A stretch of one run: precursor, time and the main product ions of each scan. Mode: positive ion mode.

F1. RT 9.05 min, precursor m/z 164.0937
[93.034,18]; [100.069,18]; [105.065,100]; [130.068,25]; [135.047,20]

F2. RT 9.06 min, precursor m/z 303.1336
[91.051,36]; [94.058,20]; [96.040,17]; [98.054,22]; [103.051,47]; [107.087,22]; [109.075,16]; [113.071,18]; [116.051,29]; [117.060,23]; [120.086,32]; [122.057,32]; [129.076,15]; [130.069,19]; [136.067,26]; [142.062,14]; [157.049,19]; [159.083,15]; [256.155,18]; [261.126,38]; [269.096,37]; [273.098,15]; [274.132,21]; [275.140,21]; [284.138,100]; [285.118,41]; [286.102,48]; [287.134,20]

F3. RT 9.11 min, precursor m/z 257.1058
[89.037,18]; [95.019,30]; [95.084,23]; [96.003,35]; [97.084,17]; [102.081,73]; [105.026,49]; [106.070,48]; [109.071,56]; [115.066,78]; [118.064,57]; [121.092,51]; [122.071,29]; [123.048,41]; [128.060,100]; [136.039,61]; [143.071,35]; [144.062,34]; [145.073,24]; [161.045,59]; [255.128,70]

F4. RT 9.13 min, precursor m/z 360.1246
[94.056,27]; [95.070,27]; [98.059,32]; [117.072,26]; [119.075,30]; [120.055,54]; [130.065,100]; [132.040,41]; [157.077,27]; [269.093,34]; [273.080,26]; [277.098,27]; [280.098,33]; [293.116,31]; [297.160,76]; [299.165,66]; [301.205,37]; [315.179,30]; [316.162,36]; [324.136,32]; [325.120,47]; [328.146,37]; [336.134,32]; [340.168,50]; [342.141,66]; [343.166,51]; [344.127,74]; [358.164,94]

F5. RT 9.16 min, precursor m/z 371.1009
[109.026,41]; [110.058,45]; [111.054,53]; [118.060,70]; [130.078,45]; [136.070,41]; [150.083,41]; [158.057,66]; [265.043,44]; [269.094,97]; [271.105,45]; [278.112,51]; [282.056,79]; [294.150,43]; [296.119,67]; [298.092,83]; [309.162,43]; [312.123,64]; [324.134,52]; [325.136,100]; [335.164,62]; [341.109,44]; [344.125,58]; [351.116,66]; [352.143,72]; [354.163,56]; [355.157,95]; [369.163,84]

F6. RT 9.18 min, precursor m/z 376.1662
[103.052,2]; [107.053,8]; [109.075,6]; [125.071,4]; [137.072,18]; [138.065,2]; [157.066,2]; [256.099,3]; [257.101,27]; [258.105,3]; [260.101,3]; [274.128,3]; [282.087,5]; [289.104,2]; [300.098,8]; [315.132,2]; [317.120,5]; [331.128,2]; [334.137,4]; [335.147,2]; [340.118,3]; [348.167,12]; [349.163,2]; [357.094,2]; [360.118,78]; [361.118,12]; [374.151,6]; [376.161,100]

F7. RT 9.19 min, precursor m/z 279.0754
[93.036,30]; [94.063,46]; [99.039,54]; [102.047,33]; [104.050,63]; [106.084,34]; [107.053,28]; [108.067,32]; [115.050,46]; [116.052,56]; [117.069,58]; [121.043,44]; [121.093,34]; [123.077,42]; [128.058,31]; [132.050,40]; [140.070,41]; [141.058,37]; [144.047,63]; [149.025,100]; [157.079,37]; [167.061,28]; [178.073,33]; [246.088,37]; [260.070,88]; [262.093,79]; [269.109,33]; [277.125,26]

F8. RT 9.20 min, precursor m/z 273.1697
[96.072,30]; [97.095,23]; [101.060,30]; [103.056,63]; [107.054,42]; [110.085,27]; [114.087,36]; [116.055,28]; [118.045,23]; [120.080,20]; [121.069,30]; [128.106,22]; [135.078,22]; [136.098,41]; [138.057,24]; [143.052,24]; [144.075,73]; [150.115,22]; [155.062,26]; [158.121,20]; [167.072,36]; [181.053,29]; [253.108,23]; [256.072,38]; [256.185,20]; [257.107,25]; [271.126,100]; [271.298,28]

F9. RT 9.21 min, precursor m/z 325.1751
[89.034,32]; [96.039,43]; [97.034,30]; [103.049,30]; [105.051,41]; [113.093,30]; [117.057,30]; [120.056,37]; [122.094,34]; [134.053,65]; [135.095,30]; [159.062,32]; [261.101,67]; [262.095,32]; [263.070,37]; [265.135,76]; [267.072,31]; [268.055,32]; [279.094,60]; [282.116,44]; [290.237,30]; [299.096,36]; [306.147,50]; [307.139,68]; [308.076,44]; [309.133,67]; [320.082,31]; [323.142,100]

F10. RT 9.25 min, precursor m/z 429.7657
[97.028,38]; [98.092,100]; [100.096,37]; [104.033,34]; [105.033,37]; [106.071,41]; [107.060,35]; [114.080,43]; [128.062,74]; [130.087,46]; [143.070,35]; [150.999,35]; [280.097,38]; [282.150,37]; [284.124,48]; [290.116,35]; [291.136,37]; [326.159,41]; [330.283,39]; [348.123,39]; [369.168,41]; [381.147,42]; [394.130,44]; [410.177,55]; [411.231,39]; [414.163,39]; [415.091,40]; [427.228,38]

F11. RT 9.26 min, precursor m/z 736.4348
[98.091,46]; [129.958,46]; [266.116,66]; [284.141,77]; [296.101,61]; [314.122,50]; [315.175,45]; [318.184,46]; [330.180,46]; [337.057,45]; [355.129,50]; [363.131,54]; [377.133,57]; [379.107,70]; [392.176,47]; [402.201,51]; [416.179,80]; [427.124,66]; [431.309,46]; [432.174,50]; [451.198,76]; [454.196,71]; [455.182,89]; [456.147,100]; [525.258,76]; [701.540,57]; [702.290,61]; [719.377,56]

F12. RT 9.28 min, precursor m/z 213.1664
[86.093,10]; [95.058,19]; [96.023,5]; [98.054,11]; [100.074,42]; [104.045,6]; [105.066,9]; [108.082,7]; [109.113,5]; [111.023,6]; [112.070,9]; [113.031,35]; [114.089,57]; [115.051,37]; [116.052,5]; [121.077,7]; [127.094,10]; [137.113,5]; [138.122,10]; [139.136,6]; [140.040,5]; [140.140,100]; [141.063,7]; [141.147,10]; [156.086,5]; [166.048,7]; [168.135,7]; [185.169,8]

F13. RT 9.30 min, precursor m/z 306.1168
[91.049,56]; [92.039,43]; [94.057,49]; [103.052,100]; [105.067,67]; [106.035,50]; [107.080,71]; [108.053,43]; [109.095,64]; [110.034,45]; [122.059,47]; [124.073,49]; [132.043,42]; [134.057,44]; [253.154,43]; [254.126,46]; [260.084,90]; [262.174,49]; [269.128,56]; [276.163,99]; [277.188,53]; [278.072,57]; [278.149,55]; [288.108,63]; [290.102,43]; [291.179,43]; [302.211,57]; [304.122,99]

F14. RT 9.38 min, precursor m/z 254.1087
[91.049,17]; [92.050,6]; [94.040,3]; [105.065,2]; [108.083,2]; [109.053,3]; [110.058,50]; [111.059,3]; [119.036,44]; [136.062,100]; [137.053,12]; [138.052,28]; [139.057,4]; [147.089,4]

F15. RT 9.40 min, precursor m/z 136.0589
[50.309,10]; [92.039,18]; [120.045,100]

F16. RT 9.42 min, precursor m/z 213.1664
[85.031,2]; [86.097,2]; [94.058,2]; [96.073,3]; [97.021,3]; [98.088,7]; [100.073,46]; [101.077,7]; [108.072,5]; [109.092,2]; [110.089,3]; [112.015,2]; [112.085,2]; [113.034,15]; [114.090,65]; [115.091,10]; [118.062,7]; [121.068,3]; [122.011,2]; [126.082,3]; [127.088,2]; [137.104,3]; [140.143,100]; [141.143,8]; [168.137,5]; [185.159,5]

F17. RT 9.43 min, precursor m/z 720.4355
[98.094,1]; [284.139,1]; [380.285,1]; [394.306,1]; [395.310,1]; [412.311,1]; [423.185,1]; [435.171,1]; [437.162,1]; [439.179,1]; [441.190,3]; [509.258,1]; [527.269,1]; [550.292,1]; [574.364,2]; [704.432,2]; [705.434,1]; [718.418,1]; [720.427,100]

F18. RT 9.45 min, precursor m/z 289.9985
[95.046,21]; [100.051,16]; [102.044,15]; [105.059,32]; [107.048,24]; [112.030,15]; [116.047,34]; [118.066,23]; [125.078,36]; [128.049,29]; [132.062,18]; [133.069,15]; [134.050,15]; [144.041,18]; [152.010,18]; [153.992,18]; [182.987,18]; [257.091,22]; [271.996,75]; [272.121,22]; [272.994,86]; [274.094,17]; [274.983,57]; [276.978,16]; [284.105,71]; [285.125,20]; [288.143,25]; [289.999,100]

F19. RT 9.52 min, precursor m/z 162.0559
[89.036,36]; [90.039,10]; [91.053,21]; [92.054,3]; [102.060,3]; [103.046,3]; [105.072,6]; [106.076,3]; [115.052,5]; [116.051,70]; [117.057,69]; [118.064,100]; [119.070,4]; [120.037,4]; [134.060,11]; [135.067,3]; [144.046,5]; [145.051,4]; [149.038,3]; [157.067,3]

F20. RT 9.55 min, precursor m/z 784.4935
[133.080,32]; [254.068,42]; [263.114,37]; [312.096,42]; [327.206,28]; [329.077,28]; [338.048,33]; [344.033,44]; [388.163,28]; [397.257,47]; [409.079,28]; [415.144,32]; [416.222,38]; [417.227,34]; [425.172,52]; [429.264,29]; [432.214,40]; [456.205,33]; [462.173,52]; [480.177,50]; [501.176,31]; [502.114,39]; [503.215,47]; [550.252,33]; [691.391,35]; [767.453,77]; [768.470,100]; [770.193,31]

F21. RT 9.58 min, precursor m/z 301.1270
[91.049,55]; [94.054,45]; [104.046,85]; [107.059,50]; [113.038,39]; [116.059,57]; [118.060,43]; [119.033,36]; [120.071,28]; [124.091,30]; [130.100,29]; [132.053,28]; [133.069,44]; [136.063,38]; [137.071,38]; [144.043,60]; [157.117,42]; [255.071,30]; [258.089,28]; [268.099,35]; [270.041,32]; [272.170,40]; [281.090,40]; [282.105,100]; [283.118,76]; [284.109,74]; [286.146,64]; [292.217,29]

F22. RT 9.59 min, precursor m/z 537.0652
[121.020,30]; [130.069,29]; [257.081,33]; [278.117,34]; [287.111,53]; [288.075,36]; [299.111,29]; [303.114,31]; [304.106,41]; [316.168,30]; [325.119,33]; [328.085,29]; [332.028,30]; [346.169,33]; [350.031,81]; [359.011,55]; [392.113,37]; [394.017,100]; [405.243,31]; [418.048,40]; [490.247,31]; [518.123,53]; [519.219,36]; [520.072,45]; [520.213,44]; [521.182,57]; [534.184,59]; [535.241,70]

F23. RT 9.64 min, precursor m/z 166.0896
[92.985,3]; [96.083,14]; [103.900,2]; [104.046,100]; [105.061,26]; [107.060,13]; [107.936,9]; [109.049,6]; [110.067,5]; [119.058,6]; [122.082,9]; [148.042,10]

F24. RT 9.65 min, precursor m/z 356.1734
[97.042,6]; [103.047,8]; [105.031,7]; [113.024,5]; [117.060,6]; [119.082,6]; [130.058,9]; [143.073,9]; [147.078,9]; [148.072,5]; [244.089,7]; [266.105,8]; [274.164,6]; [280.071,8]; [281.083,18]; [282.094,21]; [283.086,10]; [285.196,5]; [289.138,6]; [310.052,6]; [311.092,7]; [320.094,7]; [321.115,7]; [322.147,5]; [329.104,9]; [338.170,13]; [354.191,10]; [356.173,100]

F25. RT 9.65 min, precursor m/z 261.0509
[92.056,34]; [97.006,37]; [98.060,25]; [102.035,33]; [103.062,28]; [104.056,32]; [106.093,28]; [109.098,28]; [110.074,52]; [113.030,27]; [115.050,26]; [116.071,37]; [117.047,51]; [120.072,58]; [123.072,26]; [125.088,27]; [128.083,27]; [130.101,27]; [131.045,44]; [133.959,24]; [144.075,22]; [154.067,71]; [155.072,100]; [169.071,51]; [181.077,69]; [182.081,55]; [243.058,34]; [259.112,66]

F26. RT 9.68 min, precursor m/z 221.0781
[96.064,16]; [103.055,10]; [104.042,13]; [105.068,27]; [106.031,12]; [108.043,12]; [109.010,9]; [114.042,9]; [115.048,100]; [116.046,35]; [117.048,11]; [118.056,16]; [121.025,13]; [121.099,8]; [128.050,11]; [129.050,13]; [139.052,49]; [140.047,47]; [142.066,12]; [154.071,10]; [166.059,41]; [167.050,19]; [168.072,21]; [169.082,22]; [170.075,13]; [191.064,8]; [192.059,15]; [198.930,8]

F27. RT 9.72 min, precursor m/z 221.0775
[91.054,11]; [94.062,7]; [104.050,8]; [105.066,10]; [107.074,7]; [109.098,6]; [110.064,6]; [113.033,24]; [114.039,13]; [115.051,100]; [116.062,19]; [117.051,6]; [119.058,6]; [120.070,8]; [121.011,5]; [131.044,6]; [135.100,6]; [139.054,37]; [140.050,88]; [141.046,7]; [142.061,10]; [143.066,6]; [164.053,5]; [165.060,7]; [166.058,15]; [167.066,9]; [168.065,11]; [169.078,15]

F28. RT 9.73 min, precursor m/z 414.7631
[104.095,56]; [105.063,76]; [105.973,46]; [115.045,51]; [125.026,48]; [130.061,78]; [267.082,69]; [269.099,54]; [271.099,59]; [281.109,80]; [282.185,82]; [283.169,60]; [287.251,47]; [288.085,52]; [311.064,73]; [320.109,49]; [328.069,53]; [331.153,61]; [353.140,70]; [377.149,73]; [383.096,53]; [395.236,92]; [396.135,70]; [398.148,75]; [399.161,54]; [402.057,49]; [412.207,58]; [413.184,100]

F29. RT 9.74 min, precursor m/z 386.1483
[91.051,41]; [97.048,8]; [104.063,8]; [106.064,9]; [108.078,14]; [115.066,9]; [116.041,11]; [127.086,14]; [136.058,100]; [267.121,9]; [277.127,8]; [290.118,9]; [299.139,10]; [300.130,10]; [308.127,10]; [311.164,8]; [324.140,9]; [328.140,9]; [340.114,15]; [346.179,9]; [353.163,14]; [354.170,11]; [358.082,11]; [366.180,17]; [367.134,14]; [368.149,9]; [369.143,9]; [384.189,30]

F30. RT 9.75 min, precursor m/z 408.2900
[98.092,5]; [123.086,2]; [150.050,2]; [261.110,2]; [289.119,5]; [297.122,2]; [316.075,2]; [318.063,2]; [327.136,2]; [347.180,2]; [348.078,2]; [348.182,2]; [350.238,2]; [353.247,2]; [359.106,3]; [364.262,3]; [365.260,2]; [371.129,2]; [376.133,30]; [377.135,6]; [389.182,2]; [390.235,2]; [391.152,2]; [392.154,2]; [392.248,2]; [393.261,4]; [406.268,2]; [408.286,100]

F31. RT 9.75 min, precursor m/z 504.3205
[110.087,10]; [121.064,14]; [122.053,10]; [130.063,29]; [172.098,15]; [198.064,12]; [243.086,30]; [265.067,100]; [286.162,11]; [295.081,15]; [297.123,12]; [308.179,9]; [327.149,9]; [331.084,10]; [345.099,11]; [352.220,11]; [361.186,10]; [363.209,15]; [370.157,14]; [371.228,11]; [397.226,10]; [400.109,12]; [415.264,16]; [425.176,10]; [470.151,9]; [485.189,15]; [502.186,29]; [502.326,12]

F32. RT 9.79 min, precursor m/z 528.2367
[130.065,100]; [131.067,9]; [132.079,4]; [145.075,3]; [172.088,14]; [216.083,2]; [243.090,8]; [244.090,3]; [286.154,74]; [287.156,12]

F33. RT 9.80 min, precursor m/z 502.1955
[103.049,7]; [104.065,4]; [105.070,7]; [110.072,4]; [118.063,13]; [130.066,21]; [145.078,5]; [156.035,4]; [157.081,6]; [172.089,51]; [173.096,9]; [198.065,14]; [216.085,6]; [243.088,100]; [244.091,22]; [259.080,9]; [260.099,4]; [281.061,5]; [287.154,8]; [321.178,5]; [357.159,5]; [371.225,3]; [468.250,4]; [471.177,4]; [484.269,4]; [486.240,4]; [499.226,4]; [500.256,9]

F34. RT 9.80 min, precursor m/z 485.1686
[91.048,3]; [103.050,21]; [104.050,5]; [116.044,8]; [117.055,5]; [118.062,18]; [119.063,3]; [130.062,21]; [145.075,47]; [146.078,7]; [157.064,7]; [170.072,20]; [171.077,5]; [172.087,100]; [173.090,9]; [198.066,18]; [199.077,2]; [200.077,3]; [216.080,17]; [217.071,4]; [243.091,35]; [244.089,15]; [245.094,3]

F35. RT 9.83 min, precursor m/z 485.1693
[103.052,21]; [104.049,6]; [116.049,5]; [117.056,4]; [118.064,24]; [119.069,2]; [130.062,34]; [131.067,3]; [145.076,45]; [146.084,5]; [157.067,10]; [158.071,3]; [170.069,17]; [171.082,5]; [172.088,100]; [173.089,12]; [190.099,2]; [198.070,12]; [199.074,3]; [200.083,3]; [216.080,19]; [243.086,42]; [244.088,14]; [469.233,2]; [483.237,2]

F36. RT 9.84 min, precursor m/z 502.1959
[103.052,4]; [118.059,8]; [121.063,7]; [130.061,8]; [143.072,4]; [145.078,8]; [170.065,7]; [172.090,41]; [199.054,5]; [216.077,12]; [243.090,100]; [244.091,25]; [245.100,5]; [259.073,8]; [279.134,4]; [283.138,5]; [286.142,5]; [293.089,4]; [314.178,5]; [371.118,5]; [391.669,4]; [393.217,4]; [396.144,4]; [467.109,4]; [470.214,4]; [481.233,4]; [500.297,4]; [502.199,15]

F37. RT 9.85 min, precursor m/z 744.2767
[151.052,52]; [243.084,86]; [281.037,43]; [300.141,50]; [305.126,54]; [306.150,54]; [308.033,52]; [315.022,44]; [319.188,43]; [323.162,56]; [339.124,86]; [343.109,47]; [347.148,59]; [349.121,73]; [357.104,46]; [363.106,50]; [381.181,100]; [382.190,47]; [387.160,47]; [424.209,50]; [435.106,67]; [463.166,72]; [502.146,61]; [503.155,82]; [509.199,53]; [518.193,51]; [545.190,44]; [582.116,56]

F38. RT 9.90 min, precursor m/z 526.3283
[102.097,6]; [120.080,7]; [130.064,56]; [133.091,9]; [145.077,10]; [172.083,6]; [243.083,7]; [259.116,8]; [261.090,6]; [282.114,6]; [283.122,9]; [284.138,20]; [286.151,100]; [287.149,14]; [300.138,5]; [310.124,7]; [312.134,10]; [320.006,5]; [351.217,5]; [367.120,6]; [371.234,7]; [413.227,5]; [416.238,5]; [419.123,7]; [473.853,6]; [503.320,7]; [508.231,6]; [524.255,8]

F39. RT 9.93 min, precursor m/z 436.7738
[99.010,18]; [122.077,22]; [130.062,19]; [267.166,57]; [278.119,25]; [279.073,20]; [289.156,22]; [291.136,32]; [296.170,19]; [298.127,25]; [303.159,24]; [304.193,33]; [307.154,29]; [318.187,30]; [328.150,24]; [338.114,20]; [339.696,19]; [345.139,21]; [355.110,27]; [400.133,22]; [401.144,20]; [402.139,24]; [403.123,26]; [416.200,22]; [418.154,43]; [420.140,22]; [421.183,29]; [435.235,100]

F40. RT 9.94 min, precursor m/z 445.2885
[95.085,29]; [106.054,41]; [130.065,29]; [133.083,46]; [259.137,30]; [260.231,39]; [269.112,39]; [275.117,37]; [286.100,31]; [289.129,34]; [291.159,35]; [294.105,35]; [301.146,35]; [312.042,55]; [318.224,35]; [323.073,32]; [328.204,37]; [334.099,32]; [351.162,29]; [352.151,30]; [355.221,28]; [383.111,28]; [414.205,29]; [425.217,47]; [427.195,41]; [428.986,31]; [429.175,100]; [443.194,90]

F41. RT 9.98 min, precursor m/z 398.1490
[105.066,10]; [108.051,9]; [121.048,23]; [124.033,5]; [130.061,8]; [135.055,8]; [136.065,7]; [174.076,5]; [209.121,5]; [256.108,6]; [265.093,5]; [266.104,91]; [267.112,9]; [270.089,5]; [279.072,5]; [284.166,11]; [288.098,5]; [295.123,9]; [315.100,5]; [331.114,7]; [355.090,6]; [368.132,7]; [378.140,7]; [379.169,11]; [380.174,13]; [381.124,6]; [396.149,7]; [398.152,100]

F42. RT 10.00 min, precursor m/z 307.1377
[91.051,35]; [92.057,23]; [94.040,28]; [103.056,43]; [107.046,100]; [115.049,66]; [116.059,46]; [121.041,29]; [122.064,22]; [128.039,22]; [132.077,22]; [134.069,37]; [135.043,25]; [142.054,27]; [144.047,32]; [154.078,24]; [249.171,30]; [271.161,36]; [273.089,26]; [274.016,22]; [274.124,23]; [281.165,27]; [288.113,49]; [289.070,29]; [289.157,100]; [290.097,55]; [291.107,55]; [305.120,59]

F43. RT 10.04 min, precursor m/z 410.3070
[98.091,4]; [105.066,2]; [107.072,1]; [121.064,2]; [146.056,1]; [265.101,1]; [282.132,1]; [306.154,1]; [330.110,1]; [334.135,1]; [348.161,2]; [364.261,1]; [366.278,1]; [367.284,2]; [376.249,1]; [377.273,4]; [378.287,1]; [380.272,2]; [390.273,2]; [392.138,1]; [392.290,3]; [392.996,1]; [394.273,5]; [395.278,14]; [396.283,5]; [407.717,1]; [408.280,6]; [410.303,100]

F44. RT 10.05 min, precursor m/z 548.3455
[133.082,52]; [267.080,57]; [268.988,39]; [272.094,41]; [281.103,45]; [288.116,36]; [289.102,60]; [290.116,60]; [299.091,43]; [300.095,40]; [303.106,38]; [307.163,44]; [316.050,49]; [335.084,44]; [355.067,37]; [371.218,100]; [372.240,49]; [387.152,49]; [389.167,43]; [397.242,45]; [408.921,38]; [419.167,46]; [428.126,46]; [471.276,38]; [515.293,59]; [529.205,65]; [545.334,40]; [546.201,97]

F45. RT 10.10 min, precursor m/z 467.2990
[105.069,38]; [109.086,26]; [123.055,28]; [130.060,100]; [132.078,28]; [133.077,28]; [266.158,30]; [273.122,36]; [293.071,26]; [295.125,35]; [298.125,33]; [320.214,33]; [321.131,30]; [344.105,33]; [357.152,30]; [393.213,26]; [422.216,32]; [425.161,41]; [432.139,34]; [433.162,35]; [434.123,32]; [436.177,36]; [450.090,29]; [450.208,30]; [451.194,34]; [452.197,39]; [464.225,26]; [465.202,81]

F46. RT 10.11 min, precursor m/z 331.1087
[91.049,6]; [99.039,8]; [103.058,5]; [105.070,13]; [106.066,4]; [108.079,5]; [113.065,8]; [121.062,5]; [123.098,5]; [130.066,21]; [158.052,5]; [256.094,4]; [273.100,24]; [275.137,6]; [278.116,4]; [283.111,7]; [285.106,6]; [287.115,7]; [296.116,4]; [298.153,5]; [303.108,7]; [314.150,6]; [315.114,11]; [316.137,4]; [321.101,6]; [325.172,4]; [329.126,6]; [331.107,100]

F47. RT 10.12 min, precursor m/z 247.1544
[91.049,7]; [100.073,4]; [103.052,59]; [104.055,7]; [105.068,10]; [113.035,13]; [115.050,3]; [117.066,4]; [118.063,6]; [119.070,4]; [120.079,100]; [121.083,8]; [130.063,2]; [174.129,5]

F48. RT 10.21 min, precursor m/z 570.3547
[101.049,48]; [127.075,34]; [131.061,55]; [259.173,34]; [268.095,55]; [277.097,57]; [283.106,47]; [284.100,100]; [288.132,39]; [304.153,63]; [311.093,62]; [321.096,42]; [321.170,56]; [322.152,36]; [323.144,40]; [327.188,44]; [336.130,39]; [338.095,35]; [342.140,72]; [344.165,38]; [346.189,36]; [347.125,43]; [347.213,57]; [362.136,49]; [371.229,41]; [410.236,38]; [503.296,35]; [568.251,72]

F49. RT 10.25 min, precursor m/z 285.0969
[95.057,17]; [99.086,17]; [103.050,15]; [104.044,17]; [105.039,14]; [107.081,17]; [108.068,17]; [109.086,24]; [115.052,29]; [116.047,30]; [117.068,17]; [118.059,21]; [121.068,16]; [122.081,42]; [130.066,30]; [135.053,20]; [135.134,15]; [137.067,37]; [142.053,16]; [169.081,21]; [179.057,14]; [247.149,15]; [257.157,17]; [267.094,100]; [268.107,44]; [269.205,16]; [274.150,23]; [283.136,27]

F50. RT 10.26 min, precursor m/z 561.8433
[121.051,56]; [270.104,57]; [274.101,40]; [288.101,57]; [294.117,38]; [296.116,64]; [298.141,58]; [307.087,46]; [312.128,55]; [335.179,60]; [336.175,53]; [337.177,79]; [339.686,43]; [345.118,54]; [391.112,49]; [415.095,58]; [415.211,40]; [416.083,41]; [460.265,36]; [496.222,49]; [507.704,37]; [508.011,36]; [515.191,65]; [532.195,38]; [544.213,88]; [545.276,45]; [559.342,40]; [560.221,100]

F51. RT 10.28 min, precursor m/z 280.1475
[91.044,2]; [101.116,1]; [102.042,2]; [103.054,1]; [105.050,1]; [109.070,1]; [115.056,14]; [116.056,3]; [117.050,1]; [121.028,4]; [121.093,1]; [127.053,2]; [128.049,2]; [129.063,2]; [130.054,2]; [134.097,3]; [140.045,2]; [142.081,3]; [143.065,2]; [168.064,1]; [250.064,1]; [263.145,3]; [265.141,2]; [267.997,2]; [270.090,2]; [276.197,2]; [278.153,14]; [280.145,100]

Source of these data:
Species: Bacteria (unidentified marine isolate)
MS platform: micrOTOF-Q II
Preparation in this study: Cultures in A1 liquid medium extracted with ethyl acetate; reverse phase C18 LC-MS on micrOTOF-Q II, electrospray positive mode.
This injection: medium: A1 liquid medium; insecticidal activity class: C; extract: ethyl acetate; method: C18 reverse phase, ESI positive, micrOTOF-Q II; material: bacterial culture extract
Dataset: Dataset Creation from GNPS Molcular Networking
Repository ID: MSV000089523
